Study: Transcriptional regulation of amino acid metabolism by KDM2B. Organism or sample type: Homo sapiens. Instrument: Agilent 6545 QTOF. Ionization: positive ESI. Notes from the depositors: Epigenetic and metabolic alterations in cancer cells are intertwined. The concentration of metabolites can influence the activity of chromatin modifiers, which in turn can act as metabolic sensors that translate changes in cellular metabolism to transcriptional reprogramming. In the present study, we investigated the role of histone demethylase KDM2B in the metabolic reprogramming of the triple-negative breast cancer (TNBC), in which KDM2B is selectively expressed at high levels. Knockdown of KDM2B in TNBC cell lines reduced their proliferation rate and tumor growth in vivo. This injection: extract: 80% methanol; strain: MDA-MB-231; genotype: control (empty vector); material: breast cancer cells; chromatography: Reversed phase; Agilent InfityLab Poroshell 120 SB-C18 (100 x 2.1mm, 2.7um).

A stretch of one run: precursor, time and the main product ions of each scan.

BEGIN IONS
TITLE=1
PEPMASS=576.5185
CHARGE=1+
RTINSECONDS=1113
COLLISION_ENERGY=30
57.0709 100
71.0863 51
85.1018 65
105.0012 85
321.6899 46
357.4312 51
391.3054 90
455.2620 76
497.7383 50
530.3372 62
END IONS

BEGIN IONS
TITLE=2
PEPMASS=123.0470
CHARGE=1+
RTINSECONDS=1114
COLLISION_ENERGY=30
67.0552 10
79.0550 12
80.0503 41
81.0707 27
90.9038 100
96.0441 18
106.9442 12
109.0322 92
END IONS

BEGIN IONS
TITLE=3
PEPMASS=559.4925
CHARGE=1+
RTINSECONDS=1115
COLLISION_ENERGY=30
156.9992 22
181.0704 10
237.1341 9
375.2735 8
377.2890 100
378.2917 15
391.3056 8
433.3563 78
434.3591 14
489.4178 12
END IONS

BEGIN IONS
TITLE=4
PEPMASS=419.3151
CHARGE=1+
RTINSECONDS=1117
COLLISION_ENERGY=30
57.0709 43
71.0863 100
85.1018 56
149.0233 83
150.0274 4
END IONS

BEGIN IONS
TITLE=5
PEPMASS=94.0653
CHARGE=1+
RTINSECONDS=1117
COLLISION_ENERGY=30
53.0394 2
61.0293 1
67.0547 2
94.0657 100
END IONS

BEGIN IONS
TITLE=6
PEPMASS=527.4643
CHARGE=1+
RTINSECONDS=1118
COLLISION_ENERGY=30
138.9881 14
141.0039 13
156.9990 64
172.9926 12
181.0699 14
197.0674 13
375.2733 11
377.2895 100
378.2924 17
433.3569 28
END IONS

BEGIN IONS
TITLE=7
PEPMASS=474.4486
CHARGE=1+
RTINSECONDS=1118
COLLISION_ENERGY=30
57.0709 21
69.9840 75
71.0863 31
107.0500 100
108.9018 15
149.0595 44
307.1071 29
363.1715 24
END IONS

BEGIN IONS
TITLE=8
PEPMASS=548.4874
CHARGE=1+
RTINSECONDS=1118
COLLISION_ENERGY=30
107.0492 10
149.0595 9
199.0450 16
363.2764 100
364.2769 12
377.2903 11
379.2688 15
419.3405 53
420.3368 9
435.3294 8
END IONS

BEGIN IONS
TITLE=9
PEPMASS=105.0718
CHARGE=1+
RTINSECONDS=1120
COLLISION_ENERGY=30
60.0818 22
71.1034 7
72.0498 5
73.0461 59
90.0605 7
91.0567 100
105.0716 9
END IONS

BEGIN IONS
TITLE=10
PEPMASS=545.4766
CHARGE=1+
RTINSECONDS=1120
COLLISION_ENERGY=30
156.9992 22
181.0699 7
197.0675 10
237.1349 10
363.2757 10
377.2896 100
378.2933 14
433.3575 70
434.3516 12
489.4184 9
END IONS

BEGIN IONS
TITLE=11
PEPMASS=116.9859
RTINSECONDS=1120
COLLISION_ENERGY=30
70.8929 4
72.0452 5
84.9605 100
END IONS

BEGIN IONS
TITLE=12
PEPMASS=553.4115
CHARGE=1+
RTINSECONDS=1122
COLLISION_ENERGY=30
201.0064 100
202.9859 11
205.0005 18
215.0215 31
219.0149 88
229.0360 13
233.0332 25
243.0513 39
247.0468 21
261.0612 30
END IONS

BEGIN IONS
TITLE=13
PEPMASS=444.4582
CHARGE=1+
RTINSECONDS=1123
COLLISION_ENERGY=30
57.0709 76
62.9903 75
71.0863 100
77.0057 52
95.0169 91
96.9956 56
117.0738 72
175.1161 87
301.2903 65
371.3347 57
END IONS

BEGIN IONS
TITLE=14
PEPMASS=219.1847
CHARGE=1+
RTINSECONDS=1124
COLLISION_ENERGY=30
53.0395 23
57.0709 17
58.0659 19
95.0500 17
105.0453 18
137.1071 23
141.0008 100
173.1070 30
175.1228 20
176.1427 20
END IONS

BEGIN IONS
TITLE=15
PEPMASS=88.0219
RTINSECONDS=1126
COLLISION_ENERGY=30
55.0552 43
56.0502 7
60.0818 5
69.0707 7
70.0657 100
72.9988 20
END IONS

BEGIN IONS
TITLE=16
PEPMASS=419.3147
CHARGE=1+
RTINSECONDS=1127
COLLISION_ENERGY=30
57.0709 46
71.0863 100
85.1018 54
149.0233 84
150.0274 4
END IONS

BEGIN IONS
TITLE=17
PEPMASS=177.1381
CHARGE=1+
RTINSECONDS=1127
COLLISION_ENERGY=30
84.9605 49
88.0222 8
100.9592 23
116.9525 13
117.9595 8
118.9672 7
119.9753 13
134.0970 27
149.0232 10
177.1379 100
END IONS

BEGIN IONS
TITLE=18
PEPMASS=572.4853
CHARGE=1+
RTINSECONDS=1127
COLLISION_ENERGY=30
56.0133 75
57.0709 91
71.0863 97
102.0533 67
259.8695 74
301.2953 100
347.2825 73
END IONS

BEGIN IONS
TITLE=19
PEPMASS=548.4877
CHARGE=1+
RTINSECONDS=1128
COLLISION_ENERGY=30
57.0709 11
58.0664 9
107.0502 10
199.0450 11
302.7039 7
363.2769 100
416.9803 8
419.3388 49
435.3402 10
537.2381 8
END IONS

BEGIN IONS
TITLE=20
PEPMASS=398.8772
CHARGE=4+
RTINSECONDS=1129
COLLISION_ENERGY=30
117.0726 8
140.1431 100
329.3257 9
601.5548 14
602.0589 10
657.6107 10
1062.9553 18
1063.9751 9
1175.0758 11
1176.1080 6
END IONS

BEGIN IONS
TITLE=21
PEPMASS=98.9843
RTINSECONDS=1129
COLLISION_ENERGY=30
55.0552 1
71.0499 1
80.9746 1
83.0862 1
98.9845 100
END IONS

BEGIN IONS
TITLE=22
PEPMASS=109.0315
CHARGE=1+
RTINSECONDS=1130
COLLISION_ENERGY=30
67.0552 100
79.0543 31
80.0503 40
81.0707 74
95.0169 40
END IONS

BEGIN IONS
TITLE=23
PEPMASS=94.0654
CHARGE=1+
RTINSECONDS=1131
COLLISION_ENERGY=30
53.0394 5
61.0293 5
62.9297 3
67.0552 3
94.0657 100
END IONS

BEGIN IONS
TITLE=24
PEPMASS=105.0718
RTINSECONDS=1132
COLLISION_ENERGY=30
58.0660 7
60.0818 11
71.9022 7
72.9379 14
73.0462 63
90.0605 5
90.9482 8
91.0568 100
105.0716 13
END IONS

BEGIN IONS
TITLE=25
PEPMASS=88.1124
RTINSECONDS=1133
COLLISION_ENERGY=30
55.0552 6
56.0502 5
56.9431 4
70.0657 100
72.9989 20
END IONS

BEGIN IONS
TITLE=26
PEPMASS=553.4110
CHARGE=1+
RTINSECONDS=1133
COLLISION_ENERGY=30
186.9916 14
201.0061 100
205.0004 16
215.0217 20
219.0179 85
229.0360 22
233.0326 23
243.0513 38
247.0497 15
261.0615 30
END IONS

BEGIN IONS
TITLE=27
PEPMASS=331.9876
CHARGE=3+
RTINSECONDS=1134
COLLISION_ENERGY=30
75.0271 19
98.9845 61
117.0736 47
131.0894 34
135.0832 19
140.1440 100
147.0839 18
281.2659 20
299.2767 48
603.5481 21
END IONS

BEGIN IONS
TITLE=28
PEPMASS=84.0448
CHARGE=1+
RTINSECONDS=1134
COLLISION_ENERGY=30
55.0552 12
56.0503 22
56.9660 2
71.9525 3
84.0447 100
END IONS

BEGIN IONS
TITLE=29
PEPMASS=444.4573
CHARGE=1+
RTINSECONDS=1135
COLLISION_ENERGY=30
57.0709 77
62.9903 67
71.0863 80
72.0725 47
75.0271 48
85.1018 85
117.0738 90
131.0882 59
301.2903 100
357.3543 50
END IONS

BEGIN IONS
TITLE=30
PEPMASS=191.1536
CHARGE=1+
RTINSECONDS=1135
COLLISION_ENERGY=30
57.0706 2
59.0499 2
93.0368 1
127.9569 4
144.9586 1
145.9669 8
148.1128 22
149.1164 1
163.9778 3
191.1535 100
END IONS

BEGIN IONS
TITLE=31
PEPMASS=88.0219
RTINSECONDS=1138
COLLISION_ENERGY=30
55.0553 6
56.0502 7
70.0657 100
72.9988 15
END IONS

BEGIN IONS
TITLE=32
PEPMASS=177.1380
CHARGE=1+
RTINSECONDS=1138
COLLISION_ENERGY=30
84.9605 12
88.0223 3
90.0176 3
100.9583 6
116.9526 5
117.9592 3
119.9752 4
134.0970 27
149.0233 3
177.1379 100
END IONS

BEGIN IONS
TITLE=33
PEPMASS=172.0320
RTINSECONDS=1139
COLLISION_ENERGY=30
72.0452 13
89.0717 32
96.9631 4
111.9692 6
112.9653 7
139.9630 4
141.0025 5
157.0177 11
158.0173 23
159.0130 100
END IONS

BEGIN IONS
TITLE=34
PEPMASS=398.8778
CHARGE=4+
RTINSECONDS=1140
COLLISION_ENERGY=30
140.1431 100
545.4905 11
601.5546 19
602.0589 10
657.6107 9
658.1203 10
950.8386 10
1062.9479 17
1063.9841 12
1175.0831 10
END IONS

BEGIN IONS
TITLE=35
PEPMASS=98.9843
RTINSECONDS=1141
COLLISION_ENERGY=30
55.0552 1
70.0662 1
71.0499 1
80.9746 1
83.0862 1
98.9845 100
END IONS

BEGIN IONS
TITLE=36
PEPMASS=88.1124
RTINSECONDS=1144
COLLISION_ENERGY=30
56.0502 5
70.0657 100
72.9989 12
END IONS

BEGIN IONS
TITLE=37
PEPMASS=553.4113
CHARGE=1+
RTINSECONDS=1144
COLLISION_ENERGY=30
201.0060 100
205.0004 19
215.0217 28
219.0178 88
229.0360 18
233.0326 17
243.0557 41
247.0461 19
261.0616 26
351.1821 14
END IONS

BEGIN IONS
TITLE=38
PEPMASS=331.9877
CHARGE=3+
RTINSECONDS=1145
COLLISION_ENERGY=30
98.9845 34
117.0736 58
131.0895 32
135.0832 27
140.1439 100
281.2662 30
299.2760 52
427.9077 22
603.5507 20
715.6716 22
END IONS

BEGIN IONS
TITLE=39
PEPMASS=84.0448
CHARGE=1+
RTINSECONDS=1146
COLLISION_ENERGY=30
55.0552 7
56.0503 20
56.9656 1
71.9525 3
84.0447 100
END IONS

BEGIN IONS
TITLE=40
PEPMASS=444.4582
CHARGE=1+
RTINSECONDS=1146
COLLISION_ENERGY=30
71.0863 97
75.0271 86
77.0064 53
85.1018 85
117.0738 100
152.0572 91
264.9736 44
301.2903 92
315.3073 53
357.3543 55
END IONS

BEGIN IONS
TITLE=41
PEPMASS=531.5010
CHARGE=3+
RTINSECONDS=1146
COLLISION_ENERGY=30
140.1431 100
141.1471 8
671.1227 14
727.6943 9
728.1972 8
1089.9513 11
1202.0847 22
1203.1130 19
1314.2390 9
1315.2338 10
END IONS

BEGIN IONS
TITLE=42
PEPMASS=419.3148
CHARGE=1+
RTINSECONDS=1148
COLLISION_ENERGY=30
57.0709 44
71.0863 100
85.1018 51
149.0232 83
END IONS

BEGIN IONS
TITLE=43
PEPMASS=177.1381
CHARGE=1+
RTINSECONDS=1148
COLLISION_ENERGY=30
84.9605 7
88.0223 3
90.0177 2
100.9592 4
116.9525 4
117.9594 3
118.9684 2
119.9751 4
134.0970 28
177.1379 100
END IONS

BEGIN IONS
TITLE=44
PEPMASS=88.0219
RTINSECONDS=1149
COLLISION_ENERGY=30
56.0503 4
70.0657 100
72.9988 15
END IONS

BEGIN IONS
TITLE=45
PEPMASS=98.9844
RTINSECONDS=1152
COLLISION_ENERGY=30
71.0499 1
98.9845 100
END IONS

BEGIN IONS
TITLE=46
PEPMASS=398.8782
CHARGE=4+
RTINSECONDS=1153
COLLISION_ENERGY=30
140.1432 100
141.1471 8
545.4929 6
601.5522 19
602.0589 10
657.6107 11
950.8386 9
1062.9506 12
1063.9750 10
1175.0758 9
END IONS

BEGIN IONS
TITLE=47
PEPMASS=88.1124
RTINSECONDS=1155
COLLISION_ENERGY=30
56.0504 5
70.0657 100
72.9988 12
END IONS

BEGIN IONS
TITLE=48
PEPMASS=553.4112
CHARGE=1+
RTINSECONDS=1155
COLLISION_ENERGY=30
200.0100 13
201.0064 100
205.0004 24
215.0217 21
219.0152 87
229.0393 20
233.0326 16
243.0511 31
247.0461 18
261.0656 34
END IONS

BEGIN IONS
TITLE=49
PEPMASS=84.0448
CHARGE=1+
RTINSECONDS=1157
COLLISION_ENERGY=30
55.0552 4
56.0503 21
84.0455 100
END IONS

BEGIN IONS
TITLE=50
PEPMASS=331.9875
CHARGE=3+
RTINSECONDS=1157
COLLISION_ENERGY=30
77.0063 39
93.0375 33
95.0169 40
98.9843 33
117.0736 100
131.0894 58
135.0833 40
140.1440 88
281.2657 49
299.2765 97
END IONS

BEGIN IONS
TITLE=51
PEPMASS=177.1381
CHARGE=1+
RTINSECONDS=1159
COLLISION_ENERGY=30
84.9605 8
88.0222 5
90.0176 4
116.9527 8
117.9595 5
118.9671 4
119.9752 7
132.0285 4
134.0970 28
177.1379 100
END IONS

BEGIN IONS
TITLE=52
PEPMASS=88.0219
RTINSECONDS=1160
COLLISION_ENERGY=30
56.0503 5
70.0657 100
72.9988 13
END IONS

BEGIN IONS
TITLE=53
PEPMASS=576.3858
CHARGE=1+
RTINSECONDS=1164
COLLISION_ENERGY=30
168.1526 15
189.8642 16
220.9927 36
239.0021 21
399.1976 50
400.2057 21
417.2146 20
455.2627 100
456.2679 18
473.2753 23
END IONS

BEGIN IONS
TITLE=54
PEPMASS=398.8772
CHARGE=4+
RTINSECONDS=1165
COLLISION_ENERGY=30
140.1432 100
141.1471 7
545.4929 8
601.5548 17
602.0589 9
657.6107 9
950.8386 9
951.8405 7
1062.9553 12
1063.9751 9
END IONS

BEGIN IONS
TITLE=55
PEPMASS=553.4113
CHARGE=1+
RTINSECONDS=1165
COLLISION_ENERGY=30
201.0063 100
205.0004 17
215.0217 19
219.0177 98
229.0360 24
233.0326 15
243.0515 39
247.0461 23
261.0613 37
351.1821 16
END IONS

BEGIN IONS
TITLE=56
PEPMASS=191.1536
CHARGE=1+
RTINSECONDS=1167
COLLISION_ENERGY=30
57.0710 7
93.0376 5
127.9566 4
128.9510 4
135.0835 3
145.9669 11
148.1128 22
163.9776 4
177.9564 5
191.1535 100
END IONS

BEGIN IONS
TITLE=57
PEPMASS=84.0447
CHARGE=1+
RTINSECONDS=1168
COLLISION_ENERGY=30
55.0552 3
56.0503 20
56.9656 1
71.9525 1
84.0447 100
END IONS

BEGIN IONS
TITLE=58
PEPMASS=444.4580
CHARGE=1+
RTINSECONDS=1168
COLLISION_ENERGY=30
57.0709 51
71.0863 77
85.1018 41
93.0367 32
117.0738 88
131.0882 56
135.0833 48
152.0575 90
301.2906 100
357.3533 78
END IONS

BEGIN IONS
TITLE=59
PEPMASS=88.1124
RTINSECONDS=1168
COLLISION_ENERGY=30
56.0502 4
70.0657 100
72.9988 12
END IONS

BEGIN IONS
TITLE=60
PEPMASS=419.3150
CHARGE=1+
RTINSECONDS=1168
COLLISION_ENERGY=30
57.0709 47
71.0863 100
85.1017 49
149.0231 79
END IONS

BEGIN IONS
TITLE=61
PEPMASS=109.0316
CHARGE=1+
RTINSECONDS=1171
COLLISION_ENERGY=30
67.0552 100
80.0503 22
81.0707 72
END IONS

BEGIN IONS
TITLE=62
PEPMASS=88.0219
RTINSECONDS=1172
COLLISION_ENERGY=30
56.0502 5
70.0657 100
72.9988 15
END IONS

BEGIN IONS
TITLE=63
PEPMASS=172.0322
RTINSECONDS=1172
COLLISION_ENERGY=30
72.0453 7
89.0717 19
130.9816 5
141.0026 5
157.0181 12
158.0173 21
159.0130 100
END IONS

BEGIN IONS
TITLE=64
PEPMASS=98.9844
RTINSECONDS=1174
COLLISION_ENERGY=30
55.0552 1
57.0345 1
61.9970 1
70.0662 1
71.0499 2
81.0707 1
83.0862 1
98.9845 100
END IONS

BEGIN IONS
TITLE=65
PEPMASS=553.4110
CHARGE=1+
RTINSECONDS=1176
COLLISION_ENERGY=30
201.0060 100
205.0004 19
215.0217 18
219.0177 88
229.0360 22
233.0326 13
243.0504 30
247.0497 16
261.0614 34
351.1821 12
END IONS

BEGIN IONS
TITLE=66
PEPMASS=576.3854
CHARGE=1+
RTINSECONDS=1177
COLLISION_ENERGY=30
164.9300 20
220.9927 34
239.0021 19
277.0553 21
399.1974 71
400.1981 10
417.2146 21
455.2641 100
456.2586 13
473.2753 19
END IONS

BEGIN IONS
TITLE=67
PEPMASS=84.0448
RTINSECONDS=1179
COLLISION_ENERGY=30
55.0552 3
56.0503 21
71.9525 1
84.0447 100
END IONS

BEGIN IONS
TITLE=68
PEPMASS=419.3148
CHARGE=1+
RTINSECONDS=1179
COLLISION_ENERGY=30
57.0710 47
71.0864 100
85.1018 62
149.0232 88
END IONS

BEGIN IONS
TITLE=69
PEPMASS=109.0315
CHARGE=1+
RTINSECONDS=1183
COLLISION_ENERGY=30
53.0394 24
67.0550 100
80.0503 32
80.9262 20
81.0707 85
END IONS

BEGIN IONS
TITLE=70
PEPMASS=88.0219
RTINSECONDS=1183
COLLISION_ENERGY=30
56.0503 5
70.0657 100
72.9988 13
END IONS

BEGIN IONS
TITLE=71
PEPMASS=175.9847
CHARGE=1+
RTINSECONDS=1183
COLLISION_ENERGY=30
88.0221 100
114.9571 29
115.9642 17
116.9729 13
117.9800 28
130.0326 89
132.9672 12
143.9590 6
161.0088 36
161.9689 8
END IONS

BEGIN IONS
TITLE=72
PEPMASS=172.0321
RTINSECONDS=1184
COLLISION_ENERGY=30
72.0452 9
89.0717 23
128.9511 4
130.9815 5
141.0024 5
144.9968 4
157.0178 10
158.0173 23
159.0130 100
END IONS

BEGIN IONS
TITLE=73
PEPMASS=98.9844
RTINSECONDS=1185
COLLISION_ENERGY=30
55.0552 1
57.9357 1
70.0662 1
71.0499 3
81.0707 1
83.0862 1
89.0414 1
98.9845 100
END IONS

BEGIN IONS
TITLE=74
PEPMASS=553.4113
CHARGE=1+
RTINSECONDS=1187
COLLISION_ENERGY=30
186.9892 17
201.0060 100
202.9859 14
219.0150 87
229.0360 18
233.0326 14
243.0510 27
247.0497 17
261.0616 25
379.2152 15
END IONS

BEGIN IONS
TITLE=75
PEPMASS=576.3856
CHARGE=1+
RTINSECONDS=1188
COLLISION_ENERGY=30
164.9300 16
220.9927 26
239.0056 21
369.8866 13
399.1966 73
400.2057 16
417.2146 34
455.2608 100
456.2679 17
473.2753 36
END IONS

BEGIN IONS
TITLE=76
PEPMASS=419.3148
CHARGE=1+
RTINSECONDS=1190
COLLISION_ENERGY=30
57.0709 51
71.0863 100
85.1018 53
149.0232 83
167.0352 4
END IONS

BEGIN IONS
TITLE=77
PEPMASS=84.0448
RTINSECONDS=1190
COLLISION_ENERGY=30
53.0032 1
55.0552 3
56.0503 22
56.9656 1
71.9525 1
84.0447 100
END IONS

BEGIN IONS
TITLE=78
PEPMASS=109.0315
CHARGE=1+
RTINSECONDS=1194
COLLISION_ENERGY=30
67.0550 100
80.0503 30
81.0707 50
END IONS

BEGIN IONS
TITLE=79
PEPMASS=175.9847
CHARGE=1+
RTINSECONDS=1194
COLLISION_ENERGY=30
88.0222 100
114.9570 30
115.9642 15
116.9717 12
117.9800 24
130.0326 81
131.0359 7
132.9672 12
161.0089 31
161.9707 7
END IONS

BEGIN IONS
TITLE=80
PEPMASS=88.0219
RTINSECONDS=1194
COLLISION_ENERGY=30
56.0502 5
70.0657 100
72.9988 11
END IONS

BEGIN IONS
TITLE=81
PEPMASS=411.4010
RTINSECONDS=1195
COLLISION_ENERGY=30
57.0710 100
61.0113 36
71.0864 51
77.0057 47
85.1020 36
95.0162 44
117.0739 67
133.0674 40
135.0833 33
299.2769 45
END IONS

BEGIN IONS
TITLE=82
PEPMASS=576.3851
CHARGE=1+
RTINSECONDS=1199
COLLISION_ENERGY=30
164.9300 20
220.9927 37
239.0021 24
246.8216 10
277.0597 17
306.6889 11
399.1968 59
455.2626 100
456.2679 16
473.2753 25
END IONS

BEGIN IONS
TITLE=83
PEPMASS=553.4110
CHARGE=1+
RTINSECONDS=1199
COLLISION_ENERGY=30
201.0060 98
205.0004 17
215.0217 17
219.0177 100
229.0360 22
243.0550 33
247.0497 23
261.0616 29
323.1505 15
351.1821 20
END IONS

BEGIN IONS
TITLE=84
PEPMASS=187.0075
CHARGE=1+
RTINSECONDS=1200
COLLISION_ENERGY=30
80.9455 15
88.0222 21
116.9668 20
130.9816 8
131.9536 9
144.9967 26
146.9775 5
154.9814 17
159.9855 14
172.9927 100
END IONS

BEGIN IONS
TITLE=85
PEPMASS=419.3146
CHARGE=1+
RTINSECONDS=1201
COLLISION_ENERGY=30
57.0706 44
71.0864 100
85.1019 53
149.0233 84
END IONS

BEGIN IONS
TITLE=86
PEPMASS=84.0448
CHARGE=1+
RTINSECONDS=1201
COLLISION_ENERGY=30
55.0551 3
56.0503 19
56.9656 1
71.9525 1
84.0447 100
END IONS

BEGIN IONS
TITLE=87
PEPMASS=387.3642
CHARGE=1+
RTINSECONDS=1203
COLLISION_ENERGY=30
77.0063 27
93.0375 46
95.0168 41
117.0736 68
131.0893 32
135.0833 38
147.0837 25
281.2658 56
299.2766 100
331.3026 31
END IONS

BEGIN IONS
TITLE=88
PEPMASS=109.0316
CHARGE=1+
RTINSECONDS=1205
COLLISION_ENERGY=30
62.9771 14
67.0554 100
79.0550 21
80.0503 38
81.0707 38
82.9127 15
END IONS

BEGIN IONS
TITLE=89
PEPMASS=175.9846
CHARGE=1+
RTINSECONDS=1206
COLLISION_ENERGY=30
88.0222 100
114.9571 20
115.9643 12
116.9717 9
117.9801 17
130.0326 84
131.0362 6
132.9672 9
161.0090 22
161.9691 4
END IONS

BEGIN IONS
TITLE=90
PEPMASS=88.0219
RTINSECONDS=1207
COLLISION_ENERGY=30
56.0502 5
70.0662 100
72.9988 12
END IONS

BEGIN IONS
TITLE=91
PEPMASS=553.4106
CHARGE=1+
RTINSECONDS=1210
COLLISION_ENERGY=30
72.0974 13
201.0062 97
205.0004 24
215.0217 21
219.0179 100
220.9958 16
243.0514 29
247.0461 21
261.0656 30
351.1821 16
END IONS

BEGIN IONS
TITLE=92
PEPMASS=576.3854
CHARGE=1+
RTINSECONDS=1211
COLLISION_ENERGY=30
164.9300 22
182.0638 13
220.9927 25
239.0056 29
259.0450 18
399.1976 49
417.2146 23
455.2637 100
547.2736 14
END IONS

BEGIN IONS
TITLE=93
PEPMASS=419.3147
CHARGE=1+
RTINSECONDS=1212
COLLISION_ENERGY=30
57.0710 46
69.9063 5
71.0864 100
85.1018 56
149.0232 88
150.0273 4
END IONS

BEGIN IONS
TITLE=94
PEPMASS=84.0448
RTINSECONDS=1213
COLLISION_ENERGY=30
55.0553 3
56.0503 22
71.9525 1
84.0447 100
END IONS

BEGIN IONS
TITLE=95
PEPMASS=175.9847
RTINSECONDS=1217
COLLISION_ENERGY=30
88.0222 100
114.9571 21
115.9644 11
116.9729 10
117.9801 17
130.0326 85
131.0360 5
132.9672 8
161.0091 20
161.9690 5
END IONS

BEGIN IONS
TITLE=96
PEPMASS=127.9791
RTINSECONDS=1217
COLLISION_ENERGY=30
55.0552 57
82.0657 60
83.0862 100
85.0512 53
86.0607 38
88.0159 29
100.0760 31
109.0291 36
114.0496 33
124.9628 33
END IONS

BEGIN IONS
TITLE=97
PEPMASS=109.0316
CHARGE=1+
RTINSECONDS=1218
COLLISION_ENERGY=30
53.0394 23
67.0550 100
80.0503 35
81.0707 81
100.9573 15
101.0767 16
END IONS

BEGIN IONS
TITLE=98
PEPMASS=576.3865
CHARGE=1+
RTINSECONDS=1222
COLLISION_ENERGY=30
71.8987 21
200.0556 12
220.9927 32
234.0889 13
239.0021 20
399.1986 66
417.2065 19
455.2609 100
473.2753 14
END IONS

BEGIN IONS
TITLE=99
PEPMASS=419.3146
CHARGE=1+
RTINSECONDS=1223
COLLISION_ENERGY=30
57.0710 44
71.0863 100
85.1018 55
149.0232 83
END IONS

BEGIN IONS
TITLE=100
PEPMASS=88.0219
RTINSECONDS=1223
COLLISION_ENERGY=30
56.0502 4
70.0657 100
72.9987 10
END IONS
